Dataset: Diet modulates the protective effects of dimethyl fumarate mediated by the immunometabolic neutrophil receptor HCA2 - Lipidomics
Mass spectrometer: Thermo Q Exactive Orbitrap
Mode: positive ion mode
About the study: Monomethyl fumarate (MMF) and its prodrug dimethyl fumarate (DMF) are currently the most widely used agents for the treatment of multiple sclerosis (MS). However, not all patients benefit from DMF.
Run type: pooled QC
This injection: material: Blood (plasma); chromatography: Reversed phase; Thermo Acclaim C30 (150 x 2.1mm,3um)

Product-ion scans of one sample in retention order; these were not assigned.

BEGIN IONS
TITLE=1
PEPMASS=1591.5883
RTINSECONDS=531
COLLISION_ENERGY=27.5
125.000 3
184.074 100
185.077 6
198.089 2
782.573 1
783.576 1
808.586 1
809.592 1
END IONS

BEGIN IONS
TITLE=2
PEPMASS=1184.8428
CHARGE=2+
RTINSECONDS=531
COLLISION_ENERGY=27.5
184.074 100
526.329 11
621.489 36
622.490 20
693.067 11
698.365 10
745.489 21
746.480 12
782.573 16
804.562 24
1165.231 12
1177.951 12
1290.180 12
1923.433 11
END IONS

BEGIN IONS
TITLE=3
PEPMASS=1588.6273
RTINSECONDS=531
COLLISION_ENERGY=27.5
125.000 3
146.982 8
184.074 100
198.089 4
621.488 17
622.491 17
623.494 8
647.507 2
745.483 6
746.485 6
747.485 3
804.555 3
805.556 5
806.568 4
END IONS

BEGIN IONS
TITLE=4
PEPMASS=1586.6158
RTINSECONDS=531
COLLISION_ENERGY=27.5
146.982 19
184.073 2
198.090 4
313.275 5
441.241 1
489.239 3
599.506 8
621.487 100
622.490 9
745.481 34
746.483 3
804.554 25
805.555 3
END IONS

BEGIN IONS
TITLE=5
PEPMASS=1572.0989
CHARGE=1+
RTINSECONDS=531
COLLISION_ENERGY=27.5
125.000 3
183.882 2
184.074 100
194.728 2
238.606 2
328.380 2
330.701 2
434.178 2
449.466 2
508.225 5
508.310 2
542.761 3
1081.128 3
1150.113 3
END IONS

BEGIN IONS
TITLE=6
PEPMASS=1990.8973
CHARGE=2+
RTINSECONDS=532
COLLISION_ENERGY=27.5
599.505 8
621.487 100
622.491 26
647.505 30
648.510 12
745.479 64
746.486 13
771.496 10
804.556 87
805.556 26
830.563 20
1326.797 7
2646.563 6
3583.235 7
END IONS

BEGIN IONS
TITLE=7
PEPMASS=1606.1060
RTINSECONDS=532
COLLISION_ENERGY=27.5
123.397 3
133.258 3
181.747 4
184.074 100
202.410 5
230.822 4
526.335 10
567.646 6
761.467 6
887.076 8
END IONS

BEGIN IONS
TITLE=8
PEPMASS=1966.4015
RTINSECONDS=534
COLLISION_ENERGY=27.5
146.982 11
184.074 100
198.089 6
313.275 3
489.244 3
599.501 4
621.488 67
622.491 12
647.507 3
745.477 29
746.479 8
782.570 6
804.551 23
805.557 8
END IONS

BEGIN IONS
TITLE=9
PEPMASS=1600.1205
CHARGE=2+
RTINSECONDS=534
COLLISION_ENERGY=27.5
621.486 100
622.490 41
647.501 30
745.482 63
746.481 28
771.501 19
772.499 9
804.558 66
805.557 30
830.575 20
831.575 11
947.382 9
1026.517 9
1769.643 9
END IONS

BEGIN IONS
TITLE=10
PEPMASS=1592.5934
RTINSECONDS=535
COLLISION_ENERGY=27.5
125.000 3
184.074 100
185.077 12
186.078 2
198.089 2
783.577 1
809.590 1
END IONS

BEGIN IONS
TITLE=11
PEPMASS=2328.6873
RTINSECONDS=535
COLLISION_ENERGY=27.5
184.074 100
185.077 4
198.090 4
467.596 3
621.487 8
637.961 3
708.203 3
745.482 5
782.578 5
783.581 5
1214.557 3
1282.621 3
1440.813 3
2211.571 4
END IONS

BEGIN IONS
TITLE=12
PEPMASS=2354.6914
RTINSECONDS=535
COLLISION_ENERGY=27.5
181.931 2
184.074 100
185.078 8
190.669 2
198.090 4
324.632 3
345.079 3
621.492 9
622.493 7
687.951 4
745.489 4
804.556 5
871.266 4
1045.085 4
END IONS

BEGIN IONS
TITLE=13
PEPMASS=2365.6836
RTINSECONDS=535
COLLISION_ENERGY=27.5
184.074 100
185.077 5
198.089 5
262.072 3
497.265 3
599.501 3
621.489 9
647.503 5
745.482 4
782.569 6
804.557 6
856.177 3
1349.609 4
2221.379 5
END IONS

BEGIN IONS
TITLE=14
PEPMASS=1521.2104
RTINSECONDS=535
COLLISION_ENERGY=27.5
121.431 6
129.445 6
144.043 7
147.647 6
157.318 6
183.858 7
184.074 100
222.681 6
749.406 7
END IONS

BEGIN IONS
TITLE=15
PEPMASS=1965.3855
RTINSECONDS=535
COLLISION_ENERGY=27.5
136.658 7
146.982 20
184.074 100
198.091 9
388.605 9
526.034 11
533.747 11
621.487 88
745.483 43
804.554 36
954.366 12
984.823 12
1208.125 11
1222.267 12
END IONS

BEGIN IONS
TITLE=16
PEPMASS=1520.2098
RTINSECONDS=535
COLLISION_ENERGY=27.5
117.314 5
150.827 5
175.835 5
181.634 6
184.074 100
193.037 7
193.155 6
210.806 5
253.164 6
268.041 5
321.438 6
778.898 7
END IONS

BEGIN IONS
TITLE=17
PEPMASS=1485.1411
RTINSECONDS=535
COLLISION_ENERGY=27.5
119.913 5
184.074 100
418.461 6
519.622 5
570.552 10
581.164 5
626.388 6
812.381 5
1081.992 6
END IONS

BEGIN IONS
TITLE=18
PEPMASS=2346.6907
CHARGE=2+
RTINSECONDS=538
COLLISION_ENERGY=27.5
597.490 19
621.485 51
622.493 32
647.500 16
721.476 17
745.482 41
780.555 25
782.569 100
783.575 24
804.549 65
805.556 50
806.567 18
808.586 16
1564.152 22
END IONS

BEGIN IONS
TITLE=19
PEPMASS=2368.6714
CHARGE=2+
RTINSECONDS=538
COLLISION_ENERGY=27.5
599.508 7
621.488 79
622.493 22
647.502 12
745.478 69
746.485 16
771.500 11
782.569 11
796.594 7
804.554 100
805.553 24
830.572 21
1586.141 10
3760.695 8
END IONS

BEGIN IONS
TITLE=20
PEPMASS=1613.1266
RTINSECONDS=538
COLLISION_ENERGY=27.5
146.982 62
184.073 30
621.487 97
622.492 56
647.503 100
648.506 58
745.479 37
746.484 21
771.495 34
772.497 25
804.555 22
805.556 17
830.573 25
831.571 17
END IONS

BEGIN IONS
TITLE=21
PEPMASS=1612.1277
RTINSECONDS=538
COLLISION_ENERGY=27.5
146.982 39
184.074 11
198.089 6
313.273 5
339.291 6
489.237 6
599.506 9
621.487 100
625.525 5
647.503 90
745.479 32
771.495 34
804.552 25
830.572 20
END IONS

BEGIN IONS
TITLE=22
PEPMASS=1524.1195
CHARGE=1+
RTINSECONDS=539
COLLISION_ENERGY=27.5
125.000 3
184.074 100
782.567 2
END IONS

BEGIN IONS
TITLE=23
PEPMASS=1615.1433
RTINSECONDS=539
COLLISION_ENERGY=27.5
125.000 3
146.982 5
184.074 100
185.078 4
198.090 2
621.493 3
622.491 4
623.501 2
647.502 6
648.504 5
649.516 2
771.500 2
772.507 2
830.576 2
END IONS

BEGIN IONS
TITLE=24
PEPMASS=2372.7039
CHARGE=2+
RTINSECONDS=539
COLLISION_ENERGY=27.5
597.488 44
621.487 91
622.488 59
647.502 70
745.478 57
746.482 42
771.493 53
780.554 68
781.556 42
782.569 66
804.553 100
805.552 68
830.570 85
831.573 46
END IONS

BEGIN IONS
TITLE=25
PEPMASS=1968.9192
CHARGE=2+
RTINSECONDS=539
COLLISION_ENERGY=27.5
597.489 47
621.486 98
622.492 69
647.502 63
745.480 48
746.481 35
771.496 36
780.554 73
781.552 45
782.570 100
804.552 87
805.561 50
808.586 42
830.565 52
END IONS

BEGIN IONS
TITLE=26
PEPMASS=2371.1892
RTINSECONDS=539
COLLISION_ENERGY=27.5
184.074 83
198.090 21
597.486 41
621.487 100
622.492 49
647.503 63
648.507 23
721.481 23
745.478 46
771.499 24
780.553 25
804.555 46
805.559 25
830.569 27
END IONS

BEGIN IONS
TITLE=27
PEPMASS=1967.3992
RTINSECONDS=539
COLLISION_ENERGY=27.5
146.982 40
184.074 100
198.089 13
575.505 13
597.488 39
621.488 79
622.490 31
647.503 43
648.506 13
721.480 28
745.482 33
780.550 22
781.558 14
804.557 31
END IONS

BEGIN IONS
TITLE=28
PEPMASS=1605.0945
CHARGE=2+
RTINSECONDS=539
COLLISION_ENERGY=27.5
350.290 55
502.340 57
508.257 72
526.332 100
621.487 58
622.496 87
648.517 71
718.708 62
1272.608 73
2265.559 86
2347.238 87
2705.437 79
2724.448 66
3182.400 79
END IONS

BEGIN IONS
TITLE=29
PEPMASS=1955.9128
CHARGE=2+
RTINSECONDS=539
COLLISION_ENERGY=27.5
597.487 83
598.491 34
621.488 85
622.488 34
647.503 41
721.481 61
722.486 28
745.480 60
780.554 100
781.565 40
782.567 44
804.554 60
805.558 38
830.569 36
END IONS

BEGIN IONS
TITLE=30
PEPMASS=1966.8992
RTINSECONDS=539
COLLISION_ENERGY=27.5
146.982 44
184.074 65
198.090 20
575.507 14
597.486 49
599.505 14
621.487 100
622.492 24
647.503 47
721.479 36
745.477 36
771.501 14
780.553 35
804.553 31
END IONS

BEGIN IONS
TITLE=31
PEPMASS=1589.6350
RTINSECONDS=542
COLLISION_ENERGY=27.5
125.000 3
146.982 11
184.074 100
185.077 2
345.118 2
597.488 9
598.494 6
647.507 11
648.505 11
722.482 3
772.508 4
830.581 3
969.817 3
1410.356 3
END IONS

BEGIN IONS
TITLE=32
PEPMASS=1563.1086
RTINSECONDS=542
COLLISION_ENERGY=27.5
146.981 17
184.074 100
198.090 5
387.445 4
477.887 5
597.485 22
598.489 5
621.489 16
622.493 13
721.476 10
746.821 5
780.556 5
1091.763 5
1512.530 5
END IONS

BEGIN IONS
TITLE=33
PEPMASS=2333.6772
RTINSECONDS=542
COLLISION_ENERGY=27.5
184.074 100
198.089 21
206.495 13
221.219 11
575.509 24
597.488 62
721.482 41
758.566 26
780.558 62
965.560 17
END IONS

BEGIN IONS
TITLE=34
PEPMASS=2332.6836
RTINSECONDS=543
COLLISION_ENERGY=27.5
163.366 8
167.648 9
184.074 100
214.262 8
228.273 11
230.784 12
239.908 12
403.872 13
597.491 20
721.480 16
1059.173 15
1218.580 14
1319.814 17
END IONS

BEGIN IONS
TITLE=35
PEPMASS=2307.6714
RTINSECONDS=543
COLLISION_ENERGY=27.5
170.120 2
178.525 3
184.074 100
192.731 3
198.089 9
459.017 4
469.580 4
478.334 6
502.330 8
597.490 16
598.491 5
721.485 9
758.576 7
780.556 15
END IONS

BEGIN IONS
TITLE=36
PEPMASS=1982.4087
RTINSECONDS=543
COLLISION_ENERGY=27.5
170.839 34
180.820 25
184.074 100
331.192 36
473.877 36
487.743 36
508.140 76
680.261 37
843.625 40
1048.179 45
1159.119 47
1364.788 50
END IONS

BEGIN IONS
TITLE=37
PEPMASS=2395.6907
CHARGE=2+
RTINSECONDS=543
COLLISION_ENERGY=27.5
329.483 71
449.729 67
512.509 78
595.471 65
622.448 100
1028.058 70
1127.182 72
2122.198 79
2867.529 95
3454.283 93
END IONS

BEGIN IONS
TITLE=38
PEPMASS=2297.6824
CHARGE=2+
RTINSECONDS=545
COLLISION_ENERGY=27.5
575.505 11
576.504 4
597.487 62
598.490 25
721.480 55
722.483 24
758.575 6
772.589 5
780.554 100
781.557 49
782.563 9
1538.115 7
1539.116 8
1540.123 4
END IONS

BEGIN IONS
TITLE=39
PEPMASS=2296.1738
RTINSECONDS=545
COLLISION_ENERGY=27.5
184.074 69
198.090 18
478.332 6
502.331 8
575.506 28
576.511 6
597.488 100
598.493 9
721.481 68
722.481 8
758.579 6
778.042 6
780.555 86
781.563 12
END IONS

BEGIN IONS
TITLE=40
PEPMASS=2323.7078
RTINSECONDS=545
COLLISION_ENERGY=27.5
184.074 100
198.089 9
575.505 5
597.488 26
598.489 17
599.494 5
623.499 4
647.512 5
721.481 15
722.486 9
723.492 4
758.573 7
780.554 21
781.565 10
END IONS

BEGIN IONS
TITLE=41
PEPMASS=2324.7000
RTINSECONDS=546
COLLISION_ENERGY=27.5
184.074 100
185.077 4
198.089 4
575.508 4
576.507 2
597.488 5
598.493 4
721.476 3
722.480 2
758.574 5
759.574 2
780.556 3
781.564 3
808.591 2
END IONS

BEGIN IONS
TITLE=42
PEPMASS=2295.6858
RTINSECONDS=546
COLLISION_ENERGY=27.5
184.074 94
198.089 26
478.332 16
502.326 19
575.503 35
597.487 100
721.481 79
758.574 7
778.543 8
780.555 100
781.559 9
796.521 9
1156.833 8
1157.329 13
END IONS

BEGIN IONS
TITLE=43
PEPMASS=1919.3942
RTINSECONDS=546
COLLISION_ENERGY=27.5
146.982 43
184.074 100
198.090 14
575.505 18
576.510 12
597.487 62
598.491 45
599.492 10
721.479 43
722.483 26
723.491 7
780.553 44
781.556 30
782.563 10
END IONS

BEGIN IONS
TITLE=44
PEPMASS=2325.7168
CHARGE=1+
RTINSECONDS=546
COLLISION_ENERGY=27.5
184.074 100
185.077 6
198.089 2
508.133 2
597.493 2
598.496 2
758.563 6
759.584 3
808.597 2
1174.640 2
1663.202 2
2112.841 2
2206.765 2
2322.122 2
END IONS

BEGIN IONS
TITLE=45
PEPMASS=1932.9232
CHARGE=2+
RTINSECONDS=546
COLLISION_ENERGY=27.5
597.487 78
598.490 39
721.481 51
722.483 54
723.495 16
758.574 83
759.568 40
780.555 100
781.556 84
782.566 35
808.587 15
830.570 16
1516.150 23
3454.588 16
END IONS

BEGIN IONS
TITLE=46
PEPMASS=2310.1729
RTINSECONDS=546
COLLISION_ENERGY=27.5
184.074 76
198.089 18
575.507 25
576.506 7
597.487 100
598.490 36
621.488 14
623.514 7
721.480 59
722.478 19
780.554 65
781.562 33
782.562 8
806.573 10
END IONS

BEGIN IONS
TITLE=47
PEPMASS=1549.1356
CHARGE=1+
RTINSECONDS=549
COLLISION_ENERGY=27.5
125.000 3
184.050 1
184.074 100
185.078 6
198.090 2
502.330 1
575.506 1
758.573 1
921.979 1
1067.063 1
1111.491 1
END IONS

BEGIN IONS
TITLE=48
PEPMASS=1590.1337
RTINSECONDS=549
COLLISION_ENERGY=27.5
125.000 2
144.635 1
146.982 3
161.832 1
184.050 2
184.074 100
184.098 2
198.090 1
225.391 1
298.884 1
333.608 2
447.226 2
623.502 3
END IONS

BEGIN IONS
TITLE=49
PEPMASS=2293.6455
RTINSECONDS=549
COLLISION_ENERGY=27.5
184.074 100
198.089 47
478.273 13
478.330 54
502.330 73
575.507 29
638.146 14
664.270 17
777.545 26
796.519 19
970.763 15
1156.324 33
1156.841 17
1810.161 15
END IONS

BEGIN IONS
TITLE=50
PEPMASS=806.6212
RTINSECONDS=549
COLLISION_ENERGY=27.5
60.081 1
81.070 1
86.097 11
125.000 1
146.982 24
184.074 100
185.078 1
601.521 4
623.503 12
747.498 2
END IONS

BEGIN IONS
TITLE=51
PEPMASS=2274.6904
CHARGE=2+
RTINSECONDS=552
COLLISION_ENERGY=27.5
401.517 3
758.572 100
759.578 22
767.295 4
772.579 6
776.283 5
1516.124 19
1517.161 8
3569.089 6
END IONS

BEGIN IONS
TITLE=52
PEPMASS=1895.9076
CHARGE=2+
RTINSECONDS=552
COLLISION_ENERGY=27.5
305.680 6
311.098 7
540.944 8
646.121 9
740.556 9
754.354 9
755.831 8
758.571 100
759.576 30
899.098 8
1499.410 9
1516.133 22
1517.120 12
END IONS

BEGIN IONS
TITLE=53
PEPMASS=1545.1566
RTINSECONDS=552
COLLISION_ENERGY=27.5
125.000 3
184.074 100
185.077 16
186.078 5
198.089 3
502.331 2
503.336 1
785.590 1
END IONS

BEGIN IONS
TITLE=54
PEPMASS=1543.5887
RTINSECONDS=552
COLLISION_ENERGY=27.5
125.000 3
184.074 100
185.077 6
198.089 2
758.571 1
759.576 1
784.587 1
END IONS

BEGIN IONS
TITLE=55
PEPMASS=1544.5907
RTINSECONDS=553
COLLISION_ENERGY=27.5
125.000 3
184.074 100
185.077 12
186.078 2
198.090 2
502.329 2
759.576 1
785.591 1
END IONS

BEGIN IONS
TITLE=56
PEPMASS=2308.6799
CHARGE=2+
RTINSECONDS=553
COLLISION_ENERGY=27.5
575.505 12
597.487 57
598.490 14
623.502 12
721.480 52
722.483 15
747.494 10
772.586 5
780.554 100
781.557 26
806.569 20
807.577 5
1538.118 9
1539.117 5
END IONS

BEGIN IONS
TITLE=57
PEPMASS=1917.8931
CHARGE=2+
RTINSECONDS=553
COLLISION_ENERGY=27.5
575.505 16
576.511 3
597.487 70
598.491 19
721.480 58
722.484 16
723.489 2
772.586 4
780.554 100
781.557 32
782.560 3
1538.115 7
1539.101 5
2522.979 2
END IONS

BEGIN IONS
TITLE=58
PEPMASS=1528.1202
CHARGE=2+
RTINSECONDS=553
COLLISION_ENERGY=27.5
478.331 32
502.331 70
575.506 25
597.487 67
598.491 28
721.484 58
722.489 20
758.570 58
759.578 24
770.569 17
780.552 100
781.553 47
1148.833 27
1528.098 28
END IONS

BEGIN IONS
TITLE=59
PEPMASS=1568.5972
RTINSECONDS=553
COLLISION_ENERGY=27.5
125.000 3
184.074 100
185.077 2
198.090 2
784.587 4
END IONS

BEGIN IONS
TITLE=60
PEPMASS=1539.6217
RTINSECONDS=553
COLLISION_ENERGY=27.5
146.982 65
184.074 100
198.090 7
575.505 17
576.509 11
597.487 63
598.490 41
599.492 4
721.480 28
722.483 24
723.473 3
780.555 26
781.557 23
782.566 5
END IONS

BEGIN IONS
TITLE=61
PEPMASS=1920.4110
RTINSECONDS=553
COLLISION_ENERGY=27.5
146.982 20
184.074 100
185.077 6
198.090 9
502.330 7
575.504 9
597.488 31
598.492 21
599.497 5
721.480 15
722.483 9
780.553 19
781.554 12
782.563 6
END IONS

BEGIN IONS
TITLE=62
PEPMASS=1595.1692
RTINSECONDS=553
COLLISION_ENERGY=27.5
125.000 3
184.074 100
185.077 14
186.078 4
198.090 3
502.332 2
504.341 1
601.519 1
624.096 1
633.780 1
691.143 1
1420.798 1
END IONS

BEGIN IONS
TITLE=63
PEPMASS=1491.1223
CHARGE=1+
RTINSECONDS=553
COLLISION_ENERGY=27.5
125.000 3
163.906 2
177.159 1
181.974 2
184.074 100
185.077 6
198.090 2
504.429 2
566.914 2
710.984 2
759.568 2
1222.699 2
1335.563 2
1437.948 2
END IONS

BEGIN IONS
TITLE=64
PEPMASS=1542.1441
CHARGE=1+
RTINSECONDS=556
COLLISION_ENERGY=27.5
125.000 3
184.074 100
198.089 1
758.574 2
784.588 2
END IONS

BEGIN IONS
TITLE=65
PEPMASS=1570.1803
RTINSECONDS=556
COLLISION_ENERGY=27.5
125.000 3
184.074 100
185.077 10
186.078 2
198.090 3
502.331 2
784.586 2
785.591 2
786.597 1
END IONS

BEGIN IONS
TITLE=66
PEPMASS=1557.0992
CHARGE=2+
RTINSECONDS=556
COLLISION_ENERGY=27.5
478.331 36
479.335 11
502.331 100
503.335 20
504.344 17
575.506 17
623.508 9
680.246 16
806.572 10
812.500 17
1177.342 13
1177.831 41
1178.324 26
1557.098 33
END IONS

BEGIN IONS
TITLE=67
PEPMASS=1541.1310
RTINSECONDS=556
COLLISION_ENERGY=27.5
125.000 3
146.982 3
184.074 100
185.077 4
198.090 2
502.331 2
597.487 2
598.489 1
758.571 1
780.550 1
END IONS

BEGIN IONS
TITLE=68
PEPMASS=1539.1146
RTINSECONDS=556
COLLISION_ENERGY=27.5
109.102 2
146.982 91
184.074 26
198.090 10
465.240 6
575.506 21
576.508 14
597.487 100
598.491 52
721.480 47
722.485 28
780.555 40
781.558 25
1009.580 2
END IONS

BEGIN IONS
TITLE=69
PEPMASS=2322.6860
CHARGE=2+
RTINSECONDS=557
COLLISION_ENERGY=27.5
575.505 12
597.487 70
598.490 13
623.502 33
624.505 8
721.480 60
722.481 13
747.497 31
772.595 5
780.554 100
781.555 27
806.569 54
807.571 15
1564.130 9
END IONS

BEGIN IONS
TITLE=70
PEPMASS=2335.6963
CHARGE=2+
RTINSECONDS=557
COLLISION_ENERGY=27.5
575.509 12
597.488 57
598.491 13
623.504 51
624.505 13
721.481 57
722.484 17
747.496 41
748.505 12
780.555 100
781.557 36
806.569 84
807.575 25
1564.130 13
END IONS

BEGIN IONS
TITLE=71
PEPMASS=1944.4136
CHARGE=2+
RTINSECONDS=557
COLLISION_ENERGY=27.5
575.504 15
597.488 71
598.492 26
601.522 9
623.503 47
624.508 20
721.481 60
722.483 24
747.497 42
748.500 17
780.554 100
781.556 40
806.570 60
807.572 27
END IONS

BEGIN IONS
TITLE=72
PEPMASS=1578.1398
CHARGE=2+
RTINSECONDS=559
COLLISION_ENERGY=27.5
575.505 9
597.487 34
598.490 14
601.521 18
623.503 100
624.506 40
721.482 26
722.481 10
747.497 67
748.498 26
780.553 35
781.558 16
806.570 82
807.574 37
END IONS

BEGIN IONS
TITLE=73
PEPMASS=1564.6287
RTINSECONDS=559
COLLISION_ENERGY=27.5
146.982 96
184.074 37
198.089 13
465.238 9
575.505 25
597.487 100
598.491 9
601.521 26
623.502 99
624.505 12
721.480 50
747.496 49
780.553 46
806.569 45
END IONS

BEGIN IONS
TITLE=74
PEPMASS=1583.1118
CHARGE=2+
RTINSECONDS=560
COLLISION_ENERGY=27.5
478.333 24
502.331 100
503.336 48
504.348 50
597.488 21
601.524 25
623.504 32
624.517 25
780.557 34
806.575 37
1190.834 64
1191.343 22
1203.856 27
1583.123 41
END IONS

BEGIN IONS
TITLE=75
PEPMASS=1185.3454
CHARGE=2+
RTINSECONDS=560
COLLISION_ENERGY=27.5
575.503 11
597.487 52
598.490 11
601.521 23
623.502 100
624.506 25
721.481 29
722.481 10
747.496 55
748.500 17
780.554 36
781.564 11
806.570 70
807.573 20
END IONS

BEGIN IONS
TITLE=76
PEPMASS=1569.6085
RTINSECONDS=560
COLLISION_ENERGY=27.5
125.000 3
184.074 100
185.077 7
198.089 2
784.587 3
785.591 3
END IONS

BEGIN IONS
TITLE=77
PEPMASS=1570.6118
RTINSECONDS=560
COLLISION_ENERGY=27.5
125.000 3
184.074 100
185.077 12
186.078 2
198.089 2
784.590 1
785.591 2
786.593 1
END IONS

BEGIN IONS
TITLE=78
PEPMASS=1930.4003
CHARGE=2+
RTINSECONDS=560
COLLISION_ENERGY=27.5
575.508 10
597.486 63
598.498 9
601.524 8
623.507 20
721.478 46
722.490 9
747.491 21
780.553 100
781.563 24
806.572 26
807.576 8
1538.132 7
3800.488 9
END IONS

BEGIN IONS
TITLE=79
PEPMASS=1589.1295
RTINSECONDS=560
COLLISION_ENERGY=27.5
146.982 100
184.074 81
597.492 48
601.521 24
621.489 54
623.503 87
624.510 30
647.506 43
721.479 19
747.497 48
780.558 22
806.568 41
807.583 18
1311.526 19
END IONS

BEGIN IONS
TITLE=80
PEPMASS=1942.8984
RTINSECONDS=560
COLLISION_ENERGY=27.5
146.982 58
184.074 81
198.090 17
502.335 14
575.507 33
597.488 100
623.506 60
721.482 46
722.491 12
747.499 30
780.556 73
781.561 14
806.573 36
968.106 11
END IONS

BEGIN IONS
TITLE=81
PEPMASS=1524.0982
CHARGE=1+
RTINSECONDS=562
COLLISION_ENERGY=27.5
125.000 3
184.074 100
758.574 2
784.589 1
END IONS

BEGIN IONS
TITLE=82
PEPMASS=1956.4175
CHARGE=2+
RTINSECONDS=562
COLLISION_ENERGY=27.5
575.508 15
597.487 68
598.490 15
601.522 15
623.503 78
624.503 16
721.480 50
722.489 15
747.496 62
748.497 15
780.555 88
781.559 22
806.569 100
807.568 26
END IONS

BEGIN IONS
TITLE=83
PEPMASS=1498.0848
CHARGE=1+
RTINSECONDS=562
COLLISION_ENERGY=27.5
108.948 1
115.909 1
125.000 3
184.074 100
185.077 5
210.201 1
220.190 1
284.988 1
385.841 1
758.564 3
759.566 1
END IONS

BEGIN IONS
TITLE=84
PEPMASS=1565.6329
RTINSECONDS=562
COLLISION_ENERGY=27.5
146.982 80
184.074 100
597.487 52
598.491 39
623.503 56
624.508 35
721.479 25
722.483 18
747.496 25
748.499 22
780.554 26
781.557 18
806.570 19
807.572 16
END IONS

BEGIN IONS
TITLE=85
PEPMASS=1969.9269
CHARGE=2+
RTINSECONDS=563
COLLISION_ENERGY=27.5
597.486 25
598.488 11
601.524 9
621.492 7
623.503 69
624.507 18
721.482 22
722.486 8
747.496 64
748.502 22
780.555 42
781.559 19
806.569 100
807.574 33
END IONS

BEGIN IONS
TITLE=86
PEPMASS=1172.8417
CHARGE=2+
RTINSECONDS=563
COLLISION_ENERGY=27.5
575.506 23
597.488 100
598.490 28
601.522 15
623.503 63
624.508 15
721.480 65
722.483 23
747.498 33
748.503 9
780.556 77
781.559 22
806.567 36
807.576 11
END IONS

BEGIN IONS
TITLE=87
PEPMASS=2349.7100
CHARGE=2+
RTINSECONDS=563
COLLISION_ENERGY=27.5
597.487 43
598.492 21
601.522 13
623.503 83
624.503 31
721.480 41
722.485 21
747.495 67
748.505 33
780.552 80
781.557 40
806.569 100
807.574 58
808.580 14
END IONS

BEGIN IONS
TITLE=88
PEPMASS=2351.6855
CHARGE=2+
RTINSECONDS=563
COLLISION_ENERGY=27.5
597.487 42
598.491 22
601.521 17
623.503 73
624.508 34
721.482 36
722.486 15
747.497 64
748.497 29
780.553 82
781.558 43
806.568 100
807.576 49
808.584 23
END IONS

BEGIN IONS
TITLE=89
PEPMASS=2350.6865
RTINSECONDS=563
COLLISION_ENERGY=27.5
184.074 86
198.089 19
597.486 63
598.493 24
601.524 21
623.503 100
624.508 45
721.482 40
747.494 57
748.505 28
780.555 47
781.558 22
806.572 59
807.566 37
END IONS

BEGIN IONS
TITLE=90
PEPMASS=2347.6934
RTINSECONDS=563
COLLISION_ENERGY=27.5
184.074 86
597.486 51
598.495 21
621.493 17
623.502 100
624.505 31
721.482 33
747.499 43
748.509 16
780.557 52
781.561 17
806.576 58
807.579 19
1112.152 15
END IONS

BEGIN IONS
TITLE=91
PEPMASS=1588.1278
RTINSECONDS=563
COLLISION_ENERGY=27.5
146.982 100
184.074 81
508.150 16
597.488 64
601.524 21
621.486 52
623.501 96
624.511 20
647.498 46
721.482 35
745.488 27
747.493 58
780.554 27
806.572 25
END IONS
